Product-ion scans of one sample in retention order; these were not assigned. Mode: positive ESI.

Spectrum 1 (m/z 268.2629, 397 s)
(83.085,7);(95.046,6);(109.103,5);(135.078,5);(145.097,5);(177.010,7);(190.043,6);(196.072,8);(221.038,5);(227.058,5);(238.251,7);(250.257,11);(253.194,5);(253.253,6);(258.110,7);(262.723,7);(266.171,5);(268.262,100)

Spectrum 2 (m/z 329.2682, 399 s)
(81.070,6);(83.087,7);(84.086,7);(111.116,5);(141.072,5);(168.852,5);(180.183,6);(205.001,5);(205.168,4);(237.224,7);(242.121,5);(275.088,6);(295.221,8);(311.263,7);(313.226,9);(314.206,4);(327.256,9);(329.266,100)

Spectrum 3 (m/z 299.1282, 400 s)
(91.060,63);(133.102,56);(173.135,67);(174.136,53);(185.132,64);(189.003,53);(205.108,52);(235.012,53);(236.104,45);(255.210,100);(256.159,70);(265.139,42);(268.164,67);(280.239,49);(280.258,45);(282.279,63);(297.187,49);(297.250,58)

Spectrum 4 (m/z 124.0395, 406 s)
(96.049,5);(124.039,100)

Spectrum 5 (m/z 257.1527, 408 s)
(81.071,13);(99.888,11);(123.121,12);(170.078,30);(177.087,26);(184.094,19);(191.100,11);(192.094,14);(207.123,22);(210.135,10);(216.128,28);(217.076,18);(225.131,100);(234.139,66);(237.139,13);(243.146,19);(246.144,12);(255.154,11)

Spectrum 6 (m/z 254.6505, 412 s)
(105.070,8);(107.088,11);(121.105,16);(126.048,8);(144.060,7);(153.026,8);(161.131,17);(170.080,13);(177.088,11);(178.095,8);(196.079,8);(198.115,13);(216.127,34);(217.078,11);(225.132,100);(234.141,58);(243.142,11);(246.150,25)

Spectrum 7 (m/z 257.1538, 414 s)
(93.071,15);(107.086,15);(138.947,10);(161.129,12);(175.026,12);(184.092,19);(189.089,12);(197.104,14);(207.121,15);(208.126,9);(225.132,100);(234.140,90);(235.141,10);(237.136,21);(243.143,24);(245.186,10);(246.149,71);(255.155,11)

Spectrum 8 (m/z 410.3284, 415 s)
(84.082,13);(129.103,7);(130.087,4);(130.107,5);(133.100,4);(147.115,9);(163.145,7);(175.148,8);(215.179,4);(221.150,5);(231.178,4);(339.269,5);(355.259,5);(357.222,5);(357.278,100);(358.280,23);(359.292,4);(375.288,15)

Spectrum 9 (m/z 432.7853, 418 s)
(133.103,28);(161.132,21);(165.093,35);(257.185,18);(275.199,25);(357.279,77);(358.280,43);(403.273,33);(404.776,18);(411.272,29);(412.280,28);(413.245,52);(414.249,21);(414.316,32);(421.274,80);(421.791,26);(426.776,21);(431.244,100)

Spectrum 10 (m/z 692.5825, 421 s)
(252.268,9);(264.267,10);(282.280,97);(283.281,24);(300.288,100);(301.293,27);(302.293,6);(496.795,4);(636.341,4);(689.383,5)

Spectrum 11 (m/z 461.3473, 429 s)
(112.085,4);(130.100,4);(133.103,5);(157.103,3);(158.090,2);(159.120,3);(175.120,12);(185.129,2);(199.996,3);(252.142,3);(257.739,3);(402.296,3);(406.178,2);(413.247,3);(418.354,3);(444.365,3);(459.301,7);(461.346,100)

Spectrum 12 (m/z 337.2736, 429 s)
(79.056,18);(83.086,8);(95.088,9);(97.105,8);(111.079,9);(132.014,11);(136.931,9);(151.146,7);(167.140,9);(175.147,10);(193.122,9);(228.169,8);(280.143,9);(317.161,7);(318.123,9);(320.181,8);(335.215,9);(337.272,100)

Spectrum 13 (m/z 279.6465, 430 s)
(86.098,14);(104.110,17);(125.002,22);(131.004,9);(136.934,22);(154.940,9);(162.946,8);(180.959,8);(181.026,12);(184.073,100);(198.970,5);(216.976,7);(224.106,5);(239.096,7);(240.098,72);(241.108,14);(264.265,6);(269.993,5)

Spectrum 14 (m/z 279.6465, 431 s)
(86.097,30);(104.107,18);(112.994,11);(118.922,13);(125.001,20);(136.932,20);(154.941,18);(162.947,15);(166.063,8);(180.954,8);(181.024,10);(184.073,80);(198.964,7);(216.980,14);(240.098,100);(241.107,8);(246.981,7);(271.142,9)

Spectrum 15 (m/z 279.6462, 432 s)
(86.098,24);(104.108,19);(118.919,11);(125.000,36);(131.002,7);(167.050,6);(172.949,7);(180.956,15);(181.023,7);(184.072,48);(190.966,9);(198.966,14);(238.142,7);(240.100,100);(241.101,6);(247.144,10);(271.140,9);(276.047,7)

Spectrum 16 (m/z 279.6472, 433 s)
(86.099,11);(112.992,10);(118.919,18);(125.001,26);(131.001,9);(158.041,9);(162.951,8);(172.952,9);(178.941,9);(180.957,17);(184.073,68);(210.966,11);(216.980,8);(240.097,100);(241.100,16);(247.130,9);(247.146,8);(250.113,9)

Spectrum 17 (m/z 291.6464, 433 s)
(79.057,9);(81.072,8);(86.099,24);(104.109,48);(112.992,8);(125.001,41);(136.931,8);(162.948,16);(181.024,14);(184.074,100);(190.961,9);(198.968,18);(210.967,8);(216.975,21);(240.099,81);(241.100,13);(253.103,17);(283.137,9)

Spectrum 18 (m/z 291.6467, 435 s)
(86.097,23);(91.057,20);(104.109,38);(125.000,46);(131.002,21);(162.951,20);(172.954,21);(178.057,22);(180.957,52);(184.072,93);(192.960,22);(216.983,30);(228.976,17);(240.031,17);(240.097,100);(241.106,23);(262.958,20);(283.142,28)

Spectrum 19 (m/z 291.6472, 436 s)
(86.098,29);(97.105,21);(104.107,43);(112.993,21);(120.093,22);(125.004,32);(136.931,76);(167.047,29);(172.951,25);(184.071,70);(198.976,22);(210.967,24);(216.976,28);(228.985,29);(240.096,100);(262.108,22);(281.102,20);(287.081,22)

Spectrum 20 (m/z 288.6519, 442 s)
(86.098,22);(104.109,42);(105.070,12);(112.992,14);(154.944,28);(166.065,15);(172.951,20);(184.073,100);(184.793,12);(192.957,17);(214.940,9);(216.981,12);(221.136,10);(228.980,10);(240.096,22);(254.998,13);(256.003,25);(270.045,11)

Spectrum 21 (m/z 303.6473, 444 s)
(79.053,17);(81.072,24);(86.097,15);(93.073,14);(99.118,13);(118.918,18);(131.003,14);(133.003,16);(162.945,18);(163.014,18);(180.955,18);(184.071,54);(198.969,12);(207.013,16);(227.110,12);(273.008,23);(284.293,100);(285.298,16)

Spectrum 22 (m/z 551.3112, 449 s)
(104.108,28);(124.999,19);(184.074,92);(185.076,27);(186.083,9);(192.961,6);(198.968,5);(212.052,7);(363.282,15);(364.285,6);(502.334,6);(520.339,5);(526.327,12);(544.345,6);(548.361,100);(549.309,5);(549.359,13);(551.310,60)

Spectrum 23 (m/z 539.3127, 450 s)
(86.098,7);(104.108,31);(125.001,7);(146.984,4);(166.065,5);(184.073,100);(483.247,20);(484.251,6);(539.314,12)

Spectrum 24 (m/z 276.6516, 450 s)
(86.101,26);(110.071,54);(113.133,39);(118.918,47);(129.095,45);(153.005,27);(158.040,34);(173.005,32);(177.142,26);(178.051,46);(180.954,42);(184.072,81);(185.008,39);(197.922,31);(198.965,100);(213.960,39);(216.980,34);(233.169,32)

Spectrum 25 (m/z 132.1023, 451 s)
(86.098,100);(112.991,5);(132.102,94)

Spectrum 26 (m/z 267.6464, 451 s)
(88.041,40);(97.100,17);(98.978,20);(104.109,16);(112.991,20);(118.920,35);(125.003,21);(129.008,17);(130.028,18);(136.932,100);(147.115,16);(154.942,50);(172.949,44);(184.072,47);(210.966,67);(228.983,18);(240.101,63);(258.039,16)

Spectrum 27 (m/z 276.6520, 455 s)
(104.112,41);(114.067,43);(118.923,73);(131.001,21);(136.931,27);(184.035,31);(184.074,100);(185.074,24);(206.926,24);(216.113,32);(216.984,25);(226.021,27);(239.234,90);(256.002,32);(269.712,27);(269.862,56);(273.001,27);(274.274,32)

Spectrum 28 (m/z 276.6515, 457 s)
(104.109,66);(124.998,39);(135.920,52);(136.934,54);(158.035,49);(162.948,75);(180.958,43);(181.127,49);(184.071,91);(198.969,100);(207.998,39);(210.973,48);(216.981,72);(228.947,48);(241.103,43);(241.239,69);(242.070,46);(254.998,51)

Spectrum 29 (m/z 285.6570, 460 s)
(95.088,15);(104.107,36);(112.992,30);(118.920,12);(131.003,17);(136.933,13);(172.951,18);(180.958,13);(184.074,100);(185.080,15);(198.965,15);(216.981,36);(255.998,16);(258.045,13);(268.150,28);(268.297,60);(276.851,20);(277.155,62)

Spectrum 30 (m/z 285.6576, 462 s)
(83.088,15);(85.102,16);(86.099,27);(104.108,38);(112.988,20);(131.003,23);(136.931,29);(139.030,18);(153.935,15);(154.937,21);(162.949,23);(172.955,16);(184.074,53);(228.974,16);(240.097,17);(268.297,100);(277.152,68);(282.110,17)

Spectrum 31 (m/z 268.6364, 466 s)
(86.100,26);(95.087,9);(97.103,12);(104.108,40);(112.991,12);(124.998,10);(136.928,15);(154.941,23);(167.022,10);(180.955,22);(182.201,9);(184.073,100);(188.930,9);(198.967,29);(216.978,21);(228.978,18);(240.098,16);(246.989,16)

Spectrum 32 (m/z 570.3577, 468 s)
(86.100,3);(104.108,23);(105.110,4);(125.001,6);(146.980,4);(184.073,88);(185.078,3);(258.108,4);(509.266,14);(552.352,4);(568.337,37);(570.355,100)

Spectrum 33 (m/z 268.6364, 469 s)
(83.088,51);(104.109,82);(125.000,56);(125.836,78);(136.930,82);(139.156,78);(154.940,62);(158.044,62);(164.027,56);(184.074,58);(206.022,51);(209.129,55);(213.955,89);(222.153,58);(240.103,78);(244.955,100);(260.115,69);(260.241,51)

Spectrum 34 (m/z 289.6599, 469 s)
(81.073,42);(95.085,23);(97.103,35);(104.110,72);(121.100,51);(135.118,46);(139.031,26);(179.185,34);(184.075,59);(198.972,31);(224.100,30);(226.937,30);(237.993,49);(240.021,26);(240.098,43);(255.999,80);(257.082,25);(277.158,100)

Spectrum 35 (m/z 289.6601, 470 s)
(84.091,22);(86.099,26);(104.109,69);(106.051,27);(107.082,27);(149.011,24);(162.951,27);(184.075,85);(192.958,23);(196.929,51);(213.951,26);(214.940,52);(216.961,25);(240.097,86);(256.003,100);(270.971,23);(274.016,67);(286.158,33)

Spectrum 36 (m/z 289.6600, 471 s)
(83.086,32);(104.108,58);(148.004,26);(167.045,60);(180.951,29);(184.076,38);(187.069,26);(188.923,26);(196.040,19);(196.929,21);(203.841,23);(237.993,23);(240.100,100);(241.100,21);(252.972,20);(256.006,40);(276.051,20);(278.176,24)

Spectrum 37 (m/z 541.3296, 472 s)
(86.099,6);(104.108,40);(105.109,3);(146.982,11);(184.072,8);(339.289,12);(340.297,3);(485.263,100);(486.266,21);(504.344,4);(541.330,47)

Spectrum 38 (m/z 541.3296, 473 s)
(86.098,7);(104.108,44);(146.983,12);(184.072,6);(339.291,12);(485.264,100);(486.266,22);(539.320,4);(541.333,34)

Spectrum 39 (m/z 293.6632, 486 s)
(86.094,19);(104.109,68);(118.923,35);(145.064,19);(149.012,26);(154.944,43);(159.010,20);(180.958,36);(184.071,53);(189.215,27);(190.956,19);(205.842,39);(233.090,29);(246.983,23);(272.117,27);(273.139,20);(277.217,100);(283.175,22)

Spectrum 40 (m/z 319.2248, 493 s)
(79.054,6);(131.086,7);(140.016,5);(162.946,11);(165.130,8);(211.103,9);(241.098,6);(259.105,5);(267.023,6);(272.074,11);(279.119,6);(281.145,6);(282.287,6);(283.880,6);(296.160,5);(300.127,5);(317.210,12);(319.222,100)

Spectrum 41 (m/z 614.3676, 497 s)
(122.061,16);(140.071,14);(158.081,43);(176.092,30);(177.097,4);(220.036,12);(294.076,5);(341.303,100);(342.307,28);(482.322,7);(542.330,9);(543.332,4);(560.334,48);(561.338,11);(578.349,8);(579.348,4);(596.360,9);(614.365,95)

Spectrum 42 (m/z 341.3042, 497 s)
(76.042,5);(81.072,9);(87.048,5);(99.079,6);(109.102,5);(112.115,6);(113.134,5);(137.130,8);(139.985,5);(183.037,6);(267.264,5);(303.291,6);(326.276,7);(329.154,6);(339.183,5);(339.232,6);(339.288,12);(341.303,100)

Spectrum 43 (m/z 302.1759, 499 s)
(88.041,69);(97.104,16);(121.027,17);(136.931,51);(147.023,18);(154.944,52);(172.950,17);(184.076,18);(190.962,33);(210.971,20);(228.981,25);(240.097,100);(241.972,16);(270.145,16);(283.147,20);(291.168,69);(292.158,26);(299.673,20)

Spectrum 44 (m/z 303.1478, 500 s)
(88.041,100);(136.932,44);(154.942,16);(172.951,48);(184.073,41);(190.962,33);(192.957,18);(210.966,27);(213.976,18);(228.975,20);(240.102,72);(246.987,32);(270.149,17);(282.165,16);(291.173,43);(292.143,20);(299.673,57);(301.149,24)

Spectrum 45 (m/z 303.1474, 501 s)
(81.073,15);(88.040,100);(109.102,20);(118.922,50);(124.998,18);(136.929,79);(154.942,57);(172.952,75);(184.072,42);(190.962,52);(210.971,20);(228.975,44);(240.100,33);(246.990,35);(267.270,19);(291.171,38);(292.143,75);(301.142,26)

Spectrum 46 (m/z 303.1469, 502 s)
(88.040,98);(97.102,14);(136.932,100);(154.942,60);(172.952,62);(184.073,30);(190.963,41);(192.957,16);(198.973,14);(210.967,27);(228.977,56);(240.099,28);(246.990,21);(265.249,19);(283.136,17);(291.173,20);(292.143,73);(293.142,27)

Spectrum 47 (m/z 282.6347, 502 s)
(88.040,100);(112.978,13);(118.922,18);(136.933,54);(150.069,12);(153.133,24);(154.942,41);(172.948,33);(184.073,28);(192.956,35);(198.961,12);(210.967,21);(223.958,19);(228.978,36);(240.102,68);(246.989,26);(247.247,17);(269.885,16)

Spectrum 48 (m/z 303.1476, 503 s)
(88.041,91);(118.923,17);(136.932,100);(154.941,64);(172.952,72);(184.071,15);(190.962,23);(192.960,21);(210.966,33);(228.978,69);(246.988,18);(247.236,18);(270.144,15);(279.148,18);(285.245,15);(288.157,16);(291.171,16);(292.141,23)

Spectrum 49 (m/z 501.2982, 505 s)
(120.966,7);(136.932,8);(154.942,7);(172.951,6);(195.004,10);(210.966,7);(308.941,8);(341.302,38);(342.314,7);(443.253,14);(461.200,6);(461.264,100);(462.263,29);(470.770,12);(477.229,18);(479.773,10);(495.243,8);(501.301,51)

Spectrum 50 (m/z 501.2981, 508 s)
(120.966,7);(173.024,4);(195.004,9);(209.117,4);(224.169,5);(308.948,6);(341.252,6);(341.304,38);(342.305,20);(381.297,7);(396.858,5);(443.254,14);(461.261,100);(462.265,15);(470.778,10);(477.232,13);(498.340,5);(501.291,23)

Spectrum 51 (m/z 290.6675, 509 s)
(162.948,41);(172.949,23);(182.004,16);(184.071,100);(198.969,13);(212.957,23);(213.964,15);(240.096,47);(244.957,31);(246.947,19);(246.988,19);(256.028,21);(258.033,12);(260.086,17);(271.971,20);(273.011,27);(274.011,17);(282.017,26)

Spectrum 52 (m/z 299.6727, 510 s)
(86.099,9);(104.110,11);(112.990,9);(118.921,14);(136.933,22);(162.946,17);(172.951,12);(184.073,45);(190.963,13);(210.966,12);(246.996,19);(270.145,11);(273.176,9);(279.153,11);(282.161,12);(290.865,8);(291.168,63);(299.674,100)

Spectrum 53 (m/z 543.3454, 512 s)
(86.098,6);(104.108,41);(146.982,10);(341.305,15);(487.279,100);(488.282,18);(506.361,4);(543.347,30)

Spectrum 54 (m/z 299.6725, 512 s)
(107.984,11);(118.921,24);(123.118,14);(136.933,15);(139.032,11);(154.940,16);(162.948,16);(172.951,15);(184.073,36);(190.959,23);(210.968,31);(216.973,11);(270.152,18);(279.153,21);(281.258,12);(282.166,26);(291.167,35);(299.675,100)

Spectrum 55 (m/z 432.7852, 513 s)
(104.104,3);(124.997,2);(136.934,3);(154.942,2);(166.056,5);(167.043,3);(181.029,2);(184.072,11);(198.969,4);(240.098,4);(244.024,3);(282.170,3);(291.170,3);(299.671,6);(303.184,8);(341.232,2);(359.247,3);(432.785,100)

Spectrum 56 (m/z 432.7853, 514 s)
(104.110,2);(136.929,3);(158.040,2);(166.051,3);(184.073,11);(210.970,2);(216.981,3);(228.978,3);(240.094,4);(285.172,2);(291.165,3);(299.672,3);(303.177,2);(341.234,5);(359.249,7);(366.295,3);(430.295,2);(432.784,100)

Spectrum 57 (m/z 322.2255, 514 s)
(104.108,22);(113.139,18);(121.036,15);(149.129,15);(181.964,20);(184.068,34);(208.125,15);(217.126,24);(223.052,16);(281.751,14);(282.130,15);(283.263,60);(285.239,19);(291.168,43);(299.675,61);(300.172,16);(303.178,45);(322.225,100)

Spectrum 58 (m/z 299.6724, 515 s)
(86.098,22);(88.043,25);(109.105,22);(125.002,25);(136.933,67);(152.036,24);(154.943,38);(166.054,23);(179.149,31);(184.074,66);(190.962,29);(228.976,58);(258.252,21);(270.139,51);(279.153,55);(281.739,24);(291.169,75);(299.674,100)

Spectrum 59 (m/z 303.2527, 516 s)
(95.088,18);(104.106,34);(112.990,25);(131.006,21);(136.932,45);(154.944,49);(167.044,42);(172.959,24);(184.072,81);(211.205,63);(228.979,57);(240.097,40);(270.146,19);(282.162,23);(285.242,71);(291.171,91);(299.673,100);(300.680,18)

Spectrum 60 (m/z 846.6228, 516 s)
(104.107,6);(341.303,3);(487.282,33);(488.284,7);(546.353,100);(547.357,30);(548.358,6)

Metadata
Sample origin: Mus musculus
Acquired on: maXis
Preparation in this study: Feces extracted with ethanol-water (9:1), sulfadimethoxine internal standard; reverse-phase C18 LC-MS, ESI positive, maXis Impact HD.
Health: SI, NASH, obese
Antibiotics: none
Strain: C57Bl/6
Method: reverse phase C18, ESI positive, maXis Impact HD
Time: 11 months
Treatment: high-fat diet
Material: feces
Extract: ethanol-water (9:1)
Project: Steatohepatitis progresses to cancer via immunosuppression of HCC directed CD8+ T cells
